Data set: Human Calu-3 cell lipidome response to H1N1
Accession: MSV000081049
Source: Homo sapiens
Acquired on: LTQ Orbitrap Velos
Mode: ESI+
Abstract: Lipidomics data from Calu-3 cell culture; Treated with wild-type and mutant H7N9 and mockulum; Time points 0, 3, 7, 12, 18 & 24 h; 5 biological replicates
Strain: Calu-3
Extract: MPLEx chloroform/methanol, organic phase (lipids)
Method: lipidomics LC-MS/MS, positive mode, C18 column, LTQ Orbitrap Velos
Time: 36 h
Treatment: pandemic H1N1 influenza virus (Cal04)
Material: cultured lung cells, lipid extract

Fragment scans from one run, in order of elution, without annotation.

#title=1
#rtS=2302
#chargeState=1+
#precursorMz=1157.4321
mz	INTENSITY
317.051	0.014
453.085	0.013
465.041	0.011
479.067	0.011
480.082	0.015
481.073	0.074
629.155	0.014
669.189	0.023
683.220	0.086
684.224	0.177
685.220	1.000
1101.370	0.231

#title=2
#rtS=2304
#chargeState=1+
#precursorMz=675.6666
mz	INTENSITY
269.078	0.149
338.374	1.000
392.281	0.113
422.868	0.146
456.338	0.203
495.347	0.244
525.295	0.064
544.288	0.063
589.368	0.356
590.785	0.237
613.482	0.037
615.623	0.153
616.631	0.211
620.421	0.242
645.005	0.087
648.306	0.066
657.083	0.189
658.217	0.094
661.224	0.190

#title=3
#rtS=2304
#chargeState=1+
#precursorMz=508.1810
mz	INTENSITY
222.965	0.182
237.035	0.041
279.219	0.055
297.234	0.026
311.029	0.012
397.039	0.058
421.306	0.014
444.525	0.011
445.186	0.014
453.108	1.000
454.218	0.012
459.170	0.175
478.898	0.024
481.185	0.017
490.321	0.098
491.234	0.014

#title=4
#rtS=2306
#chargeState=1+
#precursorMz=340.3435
mz	INTENSITY
125.104	0.011
129.135	0.012
142.115	0.014
150.155	0.016
164.132	0.011
171.157	0.017
183.148	0.016
185.171	0.026
197.148	0.015
199.166	0.024
207.221	0.017
227.267	0.014
228.269	0.026
241.217	0.026
255.270	0.016
269.325	0.013
270.320	0.026
284.337	0.033
305.329	0.465
322.292	0.053
323.329	1.000
324.215	0.013

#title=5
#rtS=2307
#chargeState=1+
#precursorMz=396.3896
mz	INTENSITY
128.060	0.014
129.008	0.022
131.084	0.026
141.008	0.024
141.068	0.057
142.076	0.018
143.083	0.059
147.018	0.097
159.078	0.183
169.002	0.015
175.013	0.079
177.043	0.014
183.018	0.038
187.028	0.034
195.054	0.070
197.034	0.019
205.038	0.085
211.049	0.036
223.048	1.000
239.043	0.050
241.059	0.311
303.014	0.029

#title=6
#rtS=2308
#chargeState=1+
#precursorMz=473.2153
mz	INTENSITY
117.008	0.153
147.018	0.242
147.115	0.082
159.019	0.039
165.029	0.250
194.091	0.015
210.989	0.081
215.080	0.036
228.999	0.132
241.059	0.015
255.862	0.013
292.061	0.015
305.030	0.106
312.819	0.016
329.240	0.030
331.081	0.022
361.091	0.230
361.184	0.039
387.140	0.035
417.153	0.996
417.214	0.057
473.214	1.000

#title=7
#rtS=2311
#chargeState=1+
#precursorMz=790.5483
mz	INTENSITY
184.149	0.067
453.210	0.034
459.148	0.038
460.257	0.041
461.351	0.051
479.680	0.036
572.398	0.074
581.459	0.039
605.566	0.325
615.005	0.036
643.532	0.033
645.211	0.034
649.981	0.078
692.678	0.033
705.279	0.045
731.629	0.042
734.338	0.040
747.724	0.040
772.571	0.143
773.425	0.053
787.967	0.032
790.548	1.000

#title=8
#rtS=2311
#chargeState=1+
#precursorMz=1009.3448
mz	INTENSITY
317.051	0.027
335.061	0.018
465.042	0.053
479.073	0.086
480.077	0.101
481.072	0.715
498.086	0.013
499.083	0.078
645.095	0.028
733.198	0.030
833.250	0.011
896.223	0.065
897.219	1.000

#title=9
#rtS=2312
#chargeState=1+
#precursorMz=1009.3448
mz	INTENSITY
896.272	0.036
897.285	0.218
951.340	0.020
952.383	0.196
953.345	1.000
954.538	0.015

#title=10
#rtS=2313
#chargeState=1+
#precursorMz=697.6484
mz	INTENSITY
397.019	0.062
398.271	0.063
451.299	0.110
459.377	0.095
502.580	0.070
518.571	0.093
531.309	0.063
577.574	0.190
599.649	1.000
602.511	0.067
609.313	0.093
610.256	0.102
612.311	0.218
637.401	0.166
638.452	0.152
639.953	0.060
641.239	0.639
653.224	0.189
655.329	0.211
665.404	0.063
679.590	0.341
680.560	0.315

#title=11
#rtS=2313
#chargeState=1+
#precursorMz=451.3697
mz	INTENSITY
113.919	0.045
131.929	0.028
147.115	0.050
189.161	0.007
215.139	0.009
223.048	0.013
262.960	0.040
279.111	0.011
338.991	0.007
360.319	0.016
391.260	0.006
395.053	0.017
451.369	1.000

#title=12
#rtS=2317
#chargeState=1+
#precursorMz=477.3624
mz	INTENSITY
110.989	0.210
219.130	0.178
336.113	0.194
357.250	0.265
361.018	0.138
372.281	0.232
377.109	0.372
378.299	0.221
391.841	0.338
404.229	0.179
409.199	0.280
415.707	0.274
417.384	0.363
418.341	0.242
421.309	0.437
422.397	0.342
434.415	0.146
436.962	0.143
441.290	0.608
459.255	0.645
460.280	1.000
469.281	0.370

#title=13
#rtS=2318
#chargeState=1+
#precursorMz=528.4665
mz	INTENSITY
297.144	0.101
339.216	0.175
396.445	0.133
443.073	0.140
449.305	0.129
467.733	0.120
468.659	0.303
470.418	0.408
471.337	0.142
482.471	0.118
484.245	0.177
485.144	0.125
486.073	0.137
493.362	0.146
498.963	0.128
501.218	0.204
508.129	0.148
510.397	0.865
511.427	1.000
512.165	0.152
519.573	0.364
522.376	0.165

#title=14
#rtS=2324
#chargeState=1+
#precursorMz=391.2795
mz	INTENSITY
113.073	0.147
113.906	0.018
148.974	0.822
166.902	0.177
193.091	0.031
235.122	0.017
251.146	0.037
260.196	0.037
261.114	0.113
279.111	1.000
281.101	0.015
293.071	0.015
306.050	0.028
307.085	0.018
317.173	0.015
327.354	0.023
335.360	0.016
345.134	0.028
348.321	0.016
359.164	0.047
373.219	0.128
374.377	0.056

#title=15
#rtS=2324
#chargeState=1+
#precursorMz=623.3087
mz	INTENSITY
147.115	0.015
148.118	0.011
184.071	0.014
215.140	0.010
216.143	0.015
223.048	0.011
224.051	0.009
244.993	0.013
271.201	0.017
272.206	0.021
273.208	0.014
280.114	0.013
377.088	0.010
378.090	0.010
379.093	0.011
433.148	0.041
434.151	0.120
435.153	0.132
455.123	0.010
510.176	0.013
511.182	0.026
623.307	1.000

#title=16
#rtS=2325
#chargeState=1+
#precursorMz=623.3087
mz	INTENSITY
215.100	0.019
241.173	0.022
271.303	0.035
272.129	0.055
273.267	0.029
279.210	0.014
280.236	0.014
335.117	0.014
336.060	0.056
337.253	0.032
378.201	0.021
379.107	0.024
433.290	0.053
434.258	0.106
435.241	0.101
455.071	0.029
510.273	0.115
511.248	0.167
566.383	0.149
567.296	0.622
605.512	0.014
623.312	1.000

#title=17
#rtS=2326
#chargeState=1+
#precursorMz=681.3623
mz	INTENSITY
257.323	0.188
313.169	0.189
339.085	0.243
507.533	0.227
519.712	0.355
550.093	0.287
561.786	0.578
575.477	0.400
583.588	0.668
619.301	0.328
621.405	0.267
622.403	0.304
623.384	0.241
625.318	0.350
626.929	0.504
634.416	0.226
636.296	0.237
637.323	0.224
638.467	0.717
639.207	0.200
663.564	1.000
672.421	0.313

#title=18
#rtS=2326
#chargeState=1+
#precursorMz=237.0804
mz	INTENSITY
116.967	0.755
134.977	0.100
152.987	0.027
195.033	1.000
237.077	0.379

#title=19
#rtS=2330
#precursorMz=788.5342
mz	INTENSITY
184.009	1.000
185.050	0.226
428.437	0.067
521.982	0.184
543.373	0.073
570.526	0.076
579.286	0.073
603.512	0.797
605.428	0.071
628.672	0.068
634.688	0.143
685.321	0.073
690.841	0.108
700.625	0.087
703.169	0.092
729.642	0.365
743.734	0.098
744.551	0.093
745.332	0.124
757.189	0.073
770.432	0.242
771.401	0.505

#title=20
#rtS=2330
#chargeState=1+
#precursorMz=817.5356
mz	INTENSITY
101.011	0.030
120.965	0.196
163.109	0.199
184.071	1.000
185.074	0.130
191.122	0.034
195.002	0.056
219.171	0.791
337.269	0.136
339.288	0.105
350.795	0.035
359.250	0.090
361.269	0.069
383.250	0.100
457.227	0.117
459.238	0.061
479.207	0.085
481.228	0.156
619.540	0.030
652.156	0.034

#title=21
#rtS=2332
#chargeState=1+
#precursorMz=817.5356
mz	INTENSITY
219.132	0.104
359.169	0.041
383.473	0.039
457.363	0.083
459.354	0.082
479.332	0.201
480.068	0.036
481.303	0.461
545.379	0.036
576.400	0.858
632.275	1.000
633.008	0.052
688.429	0.244
693.713	0.062
731.116	0.045
732.372	0.048
757.721	0.044
758.644	0.054
760.004	0.037
761.615	0.048
774.404	0.036
799.663	0.185

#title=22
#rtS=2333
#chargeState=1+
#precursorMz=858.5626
mz	INTENSITY
184.059	0.297
184.978	0.134
576.099	0.209
591.385	0.124
598.456	0.184
658.776	0.155
673.595	0.969
686.636	0.157
718.505	0.154
734.639	0.126
746.629	0.124
756.726	0.172
764.568	0.151
771.492	0.834
774.361	0.177
798.706	0.227
799.669	0.166
802.576	0.188
822.943	0.155
831.900	0.229
840.696	1.000
841.578	0.438

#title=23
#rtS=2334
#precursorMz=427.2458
mz	INTENSITY
111.030	0.040
129.047	0.143
141.158	0.021
164.980	0.019
178.955	0.236
195.122	0.018
247.024	0.328
248.114	0.030
251.205	0.019
261.060	0.412
261.973	0.029
263.063	0.031
269.173	1.000
270.247	0.018
277.166	0.026
287.150	0.224
329.104	0.338
330.171	0.043
343.165	0.032
347.198	0.018
409.309	0.063
410.332	0.027

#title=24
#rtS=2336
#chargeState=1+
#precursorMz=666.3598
mz	INTENSITY
147.114	0.059
159.077	0.026
184.070	0.113
199.166	0.181
213.160	0.034
215.139	0.097
223.048	0.299
241.058	0.027
244.994	0.049
271.202	0.147
279.110	0.324
295.107	0.036
297.120	0.035
321.022	0.030
335.173	0.058
377.088	0.055
397.053	0.044
433.147	0.398
453.116	0.288
509.177	0.559
565.236	0.039
621.300	1.000

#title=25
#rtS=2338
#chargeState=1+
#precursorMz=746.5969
mz	INTENSITY
183.974	1.000
184.997	0.013
390.177	0.018
463.258	0.013
479.180	0.018
508.361	0.014
547.396	0.056
561.440	0.029
605.479	0.163
661.159	0.022
685.816	0.014
686.573	0.017
687.649	0.033
688.551	0.025
700.510	0.013
702.085	0.017
703.609	0.046
711.430	0.012
728.579	0.084
729.575	0.083
731.353	0.015
738.427	0.012

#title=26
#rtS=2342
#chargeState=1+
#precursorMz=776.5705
mz	INTENSITY
184.013	0.450
185.118	0.032
482.518	0.025
520.850	0.021
528.137	0.022
543.625	0.029
559.299	0.026
591.513	0.053
635.671	0.067
652.587	0.045
672.441	0.046
691.510	0.066
703.680	0.027
710.612	0.025
715.756	0.024
717.483	0.027
719.444	0.024
732.432	0.021
734.020	0.055
744.674	0.021
758.650	1.000
759.544	0.046

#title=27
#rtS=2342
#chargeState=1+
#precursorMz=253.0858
mz	INTENSITY
95.085	0.081
98.983	0.040
106.869	0.035
108.925	0.691
109.100	0.111
116.966	0.486
121.099	0.036
123.115	0.103
126.935	0.105
132.961	0.190
137.094	0.039
150.953	0.143
150.971	0.046
168.981	1.000
193.000	0.144
195.033	0.387
207.207	0.047
211.027	0.077
229.920	0.405
235.121	0.041
235.201	0.056
239.916	0.103

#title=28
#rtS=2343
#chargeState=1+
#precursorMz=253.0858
mz	INTENSITY
97.088	0.024
139.067	0.045
141.118	0.018
151.152	0.021
155.060	0.018
167.196	0.028
169.058	0.066
173.158	0.018
175.083	0.072
177.126	0.047
179.086	0.020
183.135	0.055
189.215	0.028
191.070	0.054
192.973	0.443
195.000	1.000
197.113	0.037
207.170	0.093
210.972	0.621
217.159	0.128
235.149	0.985
236.205	0.063

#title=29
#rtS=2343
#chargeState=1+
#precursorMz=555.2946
mz	INTENSITY
387.109	0.144
443.171	1.000
499.232	0.477
555.293	0.021

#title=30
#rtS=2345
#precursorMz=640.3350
mz	INTENSITY
209.174	0.233
339.385	0.145
378.007	0.142
468.014	0.226
486.126	0.269
486.919	0.211
532.502	0.152
555.151	0.345
564.444	0.129
577.372	0.250
580.345	0.238
582.465	0.347
584.493	0.755
596.200	0.293
597.292	0.373
604.400	0.213
611.604	0.239
622.110	1.000
622.857	0.237
623.498	0.613
624.101	0.193
631.210	0.574

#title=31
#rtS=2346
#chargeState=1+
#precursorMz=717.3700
mz	INTENSITY
120.965	0.036
124.999	0.016
133.084	0.022
161.093	0.048
163.109	0.170
170.031	0.014
177.088	0.066
179.104	0.059
184.070	0.685
185.074	0.036
217.156	0.273
219.171	1.000
220.096	0.022
285.239	0.110
313.269	0.114
339.284	0.019
388.810	0.016
405.198	0.049
419.478	0.017
433.228	0.044
482.184	0.064
633.914	0.016

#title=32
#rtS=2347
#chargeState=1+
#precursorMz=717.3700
mz	INTENSITY
179.105	0.212
184.100	0.210
217.142	0.661
219.123	0.407
313.317	0.185
397.287	0.151
405.265	1.000
433.206	0.629
482.102	0.740
484.308	0.341
522.497	0.221
576.753	0.179
632.170	0.205
643.823	0.239
644.471	0.372
653.977	0.155
656.831	0.252
657.627	0.276
658.485	0.153
673.167	0.186
699.628	0.919
700.618	0.362

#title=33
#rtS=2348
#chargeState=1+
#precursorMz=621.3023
mz	INTENSITY
147.115	0.032
159.078	0.041
193.038	0.031
213.160	0.040
215.140	0.119
223.048	0.163
241.191	0.023
243.171	0.042
244.994	0.026
271.202	0.213
279.110	0.219
295.105	0.019
297.121	0.017
321.024	0.018
335.172	0.127
377.086	0.037
397.055	0.023
433.148	0.255
453.116	0.169
509.177	0.360
565.239	0.053
621.301	1.000

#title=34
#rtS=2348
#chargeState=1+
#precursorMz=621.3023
mz	INTENSITY
159.037	0.011
215.108	0.034
223.010	0.012
241.164	0.082
243.226	0.020
271.173	0.131
279.087	0.052
335.195	0.173
377.190	0.013
433.177	0.095
453.147	0.042
509.228	0.385
565.262	1.000

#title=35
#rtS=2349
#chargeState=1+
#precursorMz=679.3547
mz	INTENSITY
184.116	0.192
299.855	0.083
315.171	0.025
335.178	0.025
388.104	0.032
392.353	0.025
451.138	0.024
467.517	0.033
496.585	0.023
507.444	0.036
537.439	0.036
583.353	0.023
592.792	0.031
594.101	0.067
619.515	0.047
621.533	0.033
635.883	0.041
637.753	0.044
647.547	0.023
653.318	0.035
661.483	1.000
662.505	0.510

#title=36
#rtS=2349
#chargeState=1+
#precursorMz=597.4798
mz	INTENSITY
91.053	0.271
93.069	0.164
95.084	0.313
97.100	0.138
105.069	0.204
107.084	0.171
109.100	0.180
117.068	0.088
119.084	0.290
121.099	0.307
123.115	0.138
131.084	0.089
133.099	0.166
135.115	0.211
137.130	0.089
147.115	0.082
149.130	0.121
203.176	0.161
219.208	0.097
237.218	0.137
311.254	1.000
597.478	0.344

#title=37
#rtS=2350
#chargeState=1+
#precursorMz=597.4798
mz	INTENSITY
163.170	0.011
175.162	0.020
203.179	0.032
219.099	0.021
227.224	0.012
236.263	0.011
269.312	0.071
298.204	0.014
311.237	1.000
365.255	0.014
391.439	0.012
433.479	0.016
495.796	0.012
508.204	0.011
512.173	0.026
537.325	0.035
539.709	0.037
541.468	0.020
553.002	0.034
553.929	0.023
579.391	0.121
580.469	0.047

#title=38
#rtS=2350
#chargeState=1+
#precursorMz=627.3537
mz	INTENSITY
91.053	0.094
95.084	0.041
97.086	0.032
105.069	0.035
117.068	1.000
129.067	0.034
139.112	0.026
193.097	0.046
277.134	0.033
279.290	0.029
341.302	0.065
348.869	0.044
353.037	0.041
366.881	0.057
450.970	0.276
472.726	0.028
561.655	0.031

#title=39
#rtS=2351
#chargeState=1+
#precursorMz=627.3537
mz	INTENSITY
131.021	0.036
167.149	0.077
193.101	0.084
221.088	0.062
269.206	0.041
271.248	0.031
309.240	0.127
323.212	0.065
325.220	0.248
341.409	0.303
343.296	0.232
351.322	0.052
429.295	0.424
475.859	0.037
505.333	1.000
549.445	0.044
567.002	0.036
571.376	0.039
583.606	0.080
591.124	0.039
609.251	0.125
610.900	0.039

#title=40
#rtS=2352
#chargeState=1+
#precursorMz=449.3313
mz	INTENSITY
109.120	0.044
242.902	0.089
261.217	0.052
283.023	0.046
295.272	0.073
300.871	0.110
313.328	0.063
321.259	0.065
351.376	0.094
353.421	0.052
363.204	0.096
375.389	0.143
389.304	0.163
389.980	0.121
392.289	0.058
393.121	0.765
396.872	0.110
403.314	0.051
413.206	0.093
431.267	1.000
432.000	0.153
433.183	0.093

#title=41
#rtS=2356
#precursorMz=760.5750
mz	INTENSITY
183.993	1.000
184.975	0.026
280.996	0.030
283.072	0.016
429.125	0.016
431.123	0.016
494.411	0.014
496.498	0.024
504.333	0.056
505.180	0.037
522.378	0.819
523.233	0.014
547.380	0.027
575.607	0.056
619.610	0.042
655.172	0.013
701.462	0.017
702.777	0.021
704.903	0.012
716.595	0.013
742.559	0.184
743.590	0.035

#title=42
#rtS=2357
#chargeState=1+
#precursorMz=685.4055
mz	INTENSITY
124.997	0.019
149.043	0.067
184.070	1.000
185.074	0.126
221.081	0.055
222.082	0.037
225.039	0.047
231.869	0.019
239.091	0.024
266.983	0.038
285.005	0.047
329.002	0.022
341.014	0.091
342.013	0.073
355.066	0.093
356.067	0.070
359.024	0.119
360.024	0.143
429.080	0.027
430.084	0.063
669.178	0.026
678.482	0.020

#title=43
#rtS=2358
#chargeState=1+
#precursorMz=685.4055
mz	INTENSITY
184.080	0.375
185.105	0.110
341.054	0.106
342.081	0.115
355.130	0.198
356.075	0.209
415.365	0.068
429.124	0.869
430.044	1.000
455.099	0.091
475.388	0.095
503.544	0.061
565.718	0.076
587.194	0.115
587.906	0.085
600.405	0.103
621.919	0.065
626.495	0.061
641.226	0.104
649.228	0.088
658.392	0.069
667.385	0.280

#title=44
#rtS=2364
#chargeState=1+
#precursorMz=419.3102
mz	INTENSITY
71.085	0.034
85.078	0.086
113.088	0.020
127.055	0.533
141.089	0.027
148.931	0.046
261.140	0.068
275.046	1.000
279.162	0.017
289.156	0.054
293.124	0.316
307.177	0.012
401.318	0.015

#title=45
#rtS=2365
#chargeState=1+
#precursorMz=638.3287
mz	INTENSITY
221.135	0.064
309.255	0.091
311.286	0.085
433.334	0.191
443.875	0.080
500.312	0.079
501.406	0.092
517.396	0.194
527.055	0.065
541.074	0.074
553.852	0.128
561.258	0.112
563.746	0.082
576.938	0.067
580.227	0.107
582.224	0.290
583.283	1.000
583.943	0.180
607.397	0.090
609.278	0.117
621.311	0.257
622.456	0.577

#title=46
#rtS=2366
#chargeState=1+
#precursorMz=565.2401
mz	INTENSITY
104.106	0.119
117.009	0.037
133.084	0.033
159.077	0.062
171.135	1.000
172.139	0.141
184.070	0.029
193.038	0.052
195.033	0.042
213.161	0.051
215.140	0.217
223.048	0.331
241.060	0.033
271.201	0.285
279.110	0.356
335.172	0.127
377.086	0.083
397.055	0.057
424.381	0.071
453.116	0.233
509.178	0.437
565.238	0.254

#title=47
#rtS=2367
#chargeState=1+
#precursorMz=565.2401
mz	INTENSITY
171.040	0.192
172.187	0.021
215.155	0.042
241.160	0.035
271.179	0.100
279.171	0.061
335.182	0.186
371.018	0.234
377.155	0.026
423.462	0.032
424.455	0.058
453.076	0.077
480.030	0.025
481.150	0.027
504.323	0.043
509.193	1.000
509.846	0.027
529.895	0.022
546.568	0.166
547.434	0.609
548.362	0.166
556.297	0.029

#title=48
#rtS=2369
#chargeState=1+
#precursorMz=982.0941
mz	INTENSITY
356.125	0.133
501.080	0.232
578.652	0.411
601.051	0.111
659.536	0.125
761.388	0.107
782.648	0.144
810.314	0.131
820.890	0.183
841.655	0.133
862.184	0.104
894.496	0.135
896.660	0.198
907.823	0.177
921.424	0.104
922.556	0.168
931.893	0.132
939.809	0.157
944.510	0.199
963.622	0.290
964.340	0.345
965.164	1.000

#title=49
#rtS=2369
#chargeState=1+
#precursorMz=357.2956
mz	INTENSITY
115.037	0.326
166.034	0.019
170.907	0.018
189.197	0.017
209.911	0.027
227.922	0.256
237.917	0.060
265.938	0.038
267.964	0.295
269.113	0.019
276.811	0.057
279.950	0.026
286.804	0.024
287.002	0.064
298.841	0.030
310.983	0.016
316.853	1.000
317.856	0.052
323.015	0.020
326.849	0.208
339.226	0.019

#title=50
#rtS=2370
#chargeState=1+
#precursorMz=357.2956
mz	INTENSITY
113.130	0.090
115.022	0.375
133.069	0.121
227.137	0.212
235.097	0.020
245.136	1.000
246.015	0.027
247.060	0.025
253.005	0.039
257.033	0.055
265.072	0.034
284.043	0.034
297.029	0.069
311.220	0.041
314.156	0.033
315.238	0.042
321.053	0.027
339.235	0.474
340.200	0.170
341.039	0.026
348.680	0.145
349.350	0.027

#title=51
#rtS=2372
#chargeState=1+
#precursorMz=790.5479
mz	INTENSITY
184.092	0.100
314.084	0.061
352.187	0.053
406.398	0.047
506.392	0.038
520.440	0.045
591.481	0.052
605.551	1.000
606.905	0.036
615.709	0.040
645.183	0.085
647.507	0.039
649.629	0.041
666.566	0.055
695.127	0.096
703.528	0.053
709.401	0.061
731.613	0.260
747.429	0.058
772.715	0.219
773.700	0.142
780.940	0.100

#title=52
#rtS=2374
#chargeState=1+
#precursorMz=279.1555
mz	INTENSITY
111.117	0.033
138.142	0.031
149.040	0.244
151.027	0.023
153.136	0.038
165.149	0.095
167.113	0.144
195.222	0.031
204.056	0.037
205.094	1.000
208.109	0.035
215.090	0.043
219.056	0.055
221.220	0.021
223.180	0.076
237.160	0.027
238.195	0.042
243.233	0.105
251.295	0.043
252.050	0.025
261.126	0.467
262.120	0.033

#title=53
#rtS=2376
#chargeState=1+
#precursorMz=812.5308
mz	INTENSITY
184.098	0.132
207.923	0.811
420.449	0.084
454.313	0.069
528.414	0.063
548.349	0.074
556.444	0.044
594.363	0.151
605.530	0.765
626.889	0.046
627.570	0.317
628.195	0.087
645.581	0.061
671.594	0.067
672.328	0.076
695.673	0.043
714.686	0.472
725.522	1.000
727.796	0.077
753.664	0.249
794.601	0.338
795.729	0.123

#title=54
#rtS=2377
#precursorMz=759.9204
mz	INTENSITY
184.020	1.000
185.032	0.057
281.099	0.049
429.120	0.026
430.138	0.039
496.553	0.040
503.098	0.048
504.248	0.112
505.060	0.023
522.432	0.296
547.377	0.022
575.532	0.027
605.689	0.035
618.561	0.026
619.661	0.052
674.589	0.026
699.625	0.037
700.697	0.036
717.239	0.035
741.581	0.109
742.567	0.191
743.472	0.036

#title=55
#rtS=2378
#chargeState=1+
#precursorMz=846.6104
mz	INTENSITY
343.263	0.060
562.104	0.077
605.622	0.081
628.405	0.065
639.687	0.057
648.428	0.083
661.742	1.000
672.705	0.054
701.422	0.055
726.837	0.091
745.740	0.064
759.559	0.319
761.391	0.081
766.715	0.062
786.978	0.159
787.747	0.220
802.445	0.141
803.977	0.090
814.624	0.082
818.703	0.054
828.076	0.075
828.698	0.368

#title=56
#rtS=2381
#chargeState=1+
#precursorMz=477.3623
mz	INTENSITY
203.005	0.056
295.368	0.059
335.406	0.049
347.177	0.051
349.220	0.040
363.010	0.085
381.176	0.070
389.256	0.052
413.266	0.067
414.197	0.041
416.392	0.087
417.308	0.239
419.069	0.203
420.414	0.063
426.345	0.111
434.257	0.146
435.941	0.140
445.488	0.040
450.006	0.056
455.269	0.054
459.333	0.784
460.247	1.000

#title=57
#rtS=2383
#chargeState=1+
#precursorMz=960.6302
mz	INTENSITY
237.044	0.070
275.081	0.128
474.476	0.117
505.419	0.079
700.840	0.090
719.686	0.091
768.287	0.083
799.462	0.091
811.524	0.078
814.608	0.114
840.806	0.096
841.580	0.084
858.627	0.068
875.151	0.080
875.759	0.339
900.050	0.153
902.666	0.362
903.297	0.109
916.565	0.141
926.124	0.109
942.587	1.000
943.754	0.299

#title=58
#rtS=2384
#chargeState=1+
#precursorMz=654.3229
mz	INTENSITY
283.014	0.093
311.119	0.072
385.282	0.079
387.152	0.074
397.126	0.078
415.420	0.080
448.222	0.172
549.334	0.177
551.317	0.074
567.275	0.418
569.264	0.083
578.508	0.107
594.837	0.074
595.512	0.201
596.440	0.076
598.261	0.149
609.667	0.091
610.366	0.111
623.289	0.071
631.935	0.094
637.218	1.000
638.117	0.082

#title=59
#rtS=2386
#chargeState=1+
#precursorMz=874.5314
mz	INTENSITY
184.110	0.060
520.192	0.070
590.307	0.057
592.273	0.057
613.525	0.058
672.495	0.058
689.794	1.000
727.592	0.048
728.453	0.050
752.464	0.053
754.400	0.048
787.589	0.693
789.636	0.160
804.118	0.072
815.632	0.168
816.851	0.078
830.841	0.049
836.656	0.055
856.237	0.214
856.856	0.356
857.540	0.072
866.550	0.055

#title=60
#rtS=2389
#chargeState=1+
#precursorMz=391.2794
mz	INTENSITY
71.068	0.061
113.077	0.244
148.976	0.758
167.033	0.153
251.017	0.016
261.007	0.255
279.104	1.000
331.138	0.016
333.159	0.014
373.297	0.040
